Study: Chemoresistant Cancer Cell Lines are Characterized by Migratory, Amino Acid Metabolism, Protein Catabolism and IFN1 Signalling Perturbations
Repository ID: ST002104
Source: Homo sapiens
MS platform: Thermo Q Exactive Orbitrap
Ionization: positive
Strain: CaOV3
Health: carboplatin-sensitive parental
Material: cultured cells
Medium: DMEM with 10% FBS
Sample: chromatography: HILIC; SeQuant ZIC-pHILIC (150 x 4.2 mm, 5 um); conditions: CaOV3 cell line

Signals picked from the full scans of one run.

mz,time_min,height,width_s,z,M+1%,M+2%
145.0280,0.15,1.2e6,163,-,-,-
145.0019,0.20,2.6e6,9,-,-,-
144.9604,0.21,1.9e6,13,-,-,-
146.9962,0.23,1.2e6,7,-,-,-
145.0048,0.58,1.9e6,7,-,-,-
144.9627,0.58,1.9e6,11,-,-,-
144.9597,0.70,2.6e6,4,-,-,-
145.0071,0.70,1.7e6,4,-,-,-
146.9578,0.70,1.3e6,10,-,-,-
146.9996,0.70,1.3e6,8,-,-,-
144.9667,0.70,1.2e6,11,-,-,-
145.0010,0.71,2.7e6,6,-,-,-
144.9732,0.82,1.9e6,11,-,-,-
145.0056,0.85,3.4e6,6,-,-,-
144.9623,0.85,3.2e6,6,-,-,-
147.0041,0.85,1.4e6,5,-,-,-
146.9608,0.85,1.4e6,16,-,-,-
144.9601,1.17,2.2e6,7,-,-,-
146.9591,1.19,1.0e6,15,-,-,-
146.9962,1.19,1.0e6,40,-,-,-
144.9631,1.20,2.3e6,7,-,-,-
146.9998,1.22,1.2e6,6,-,-,-
144.9666,1.23,1.8e6,15,-,-,-
145.0053,1.25,2.2e6,7,-,-,-
144.9378,1.31,1.1e6,56,-,-,-
144.9598,1.38,2.3e6,9,-,-,-
146.9682,1.38,1.2e6,7,-,-,-
144.9630,1.57,2.3e6,7,-,-,-
146.9610,1.57,9.4e5,9,-,-,-
147.0013,1.61,1.0e6,14,-,-,-
145.0046,1.76,2.2e6,7,-,-,-
144.9627,1.76,2.1e6,5,-,-,-
144.9592,1.78,1.2e6,8,-,-,-
145.0008,1.79,2.6e6,6,-,-,-
144.9666,1.79,1.4e6,3,-,-,-
146.9993,1.79,1.2e6,3,-,-,-
144.9871,1.85,5.8e6,38,-,-,-
144.9343,1.90,1.1e6,41,-,-,-
146.9961,1.95,9.4e5,21,-,-,-
144.9627,1.96,1.8e6,10,-,-,-
144.9666,2.01,1.4e6,16,-,-,-
145.0007,2.11,1.4e6,7,-,-,-
144.9630,2.16,2.3e6,7,-,-,-
141.1137,2.16,1.6e6,94,-,-,-
146.9609,2.16,1.1e6,9,-,-,-
147.0031,2.20,1.0e6,10,-,-,-
145.0046,2.22,2.0e6,11,-,-,-
145.0256,2.28,9.7e5,15,-,-,-
144.9661,2.31,1.7e6,6,-,-,-
145.0009,2.34,1.7e6,7,-,-,-
144.9607,2.35,1.8e6,7,-,-,-
144.9977,2.42,2.3e6,20,-,-,-
144.9729,2.42,2.2e6,25,-,-,-
146.9962,2.42,1.1e6,26,-,-,-
146.9610,2.42,1.1e6,20,-,-,-
144.9869,2.48,5.3e6,9,-,-,-
146.9853,2.52,2.8e6,34,-,-,-
144.9637,2.52,2.3e6,29,-,-,-
463.6821,2.52,9.8e5,6,-,-,-
145.0031,2.58,2.0e6,5,-,-,-
146.9683,2.60,1.1e6,48,-,-,-
144.9585,2.67,1.4e6,10,-,-,-
112.0870,2.70,1.6e6,64,-,-,-
373.2334,2.72,3.6e6,129,1,25,-
144.9666,2.79,1.6e6,5,-,-,-
145.0045,2.79,1.5e6,12,-,-,-
144.9871,2.81,5.2e6,20,-,-,-
145.0270,2.82,1.1e6,19,-,-,-
144.9729,2.95,2.1e6,18,-,-,-
214.0910,2.96,1.8e6,11,-,-,-
213.0990,2.98,2.6e6,24,-,-,-
682.5747,2.98,1.5e6,15,-,-,-
383.2177,2.98,1.3e6,13,-,-,-
884.5428,2.99,6.7e6,8,1,63,-
814.5579,2.99,3.3e6,10,-,-,-
864.5733,2.99,2.8e6,8,1,50,-
520.3564,2.99,2.3e6,9,-,-,-
836.5422,3.01,3.8e6,9,1,49,-
862.5578,3.01,3.2e6,7,1,60,-
860.5418,3.01,3.1e6,7,1,60,-
816.5746,3.01,2.4e6,9,1,56,-
810.5268,3.01,2.2e6,8,1,51,-
818.5887,3.01,1.3e6,8,1,76,-
808.5124,3.01,9.4e5,7,-,-,-
792.5743,3.02,3.5e6,7,-,-,-
766.5569,3.02,3.4e6,7,1,43,-
764.5422,3.02,2.7e6,7,1,57,-
812.5431,3.02,2.7e6,7,1,52,-
786.5271,3.02,1.4e6,9,-,-,-
805.4545,3.02,1.3e6,6,1,52,-
842.5853,3.02,1.3e6,9,-,-,-
684.5718,3.02,1.1e6,21,-,-,-
570.4729,3.04,5.0e6,8,1,29,-
788.5427,3.04,3.6e6,10,1,47,-
577.3679,3.04,2.9e6,6,1,37,-
912.5951,3.04,1.7e6,9,-,-,-
815.5607,3.04,1.5e6,9,-,-,-
887.5648,3.04,1.5e6,9,1,88,-
926.5734,3.04,1.5e6,8,-,-,-
486.3461,3.04,1.4e6,12,-,-,-
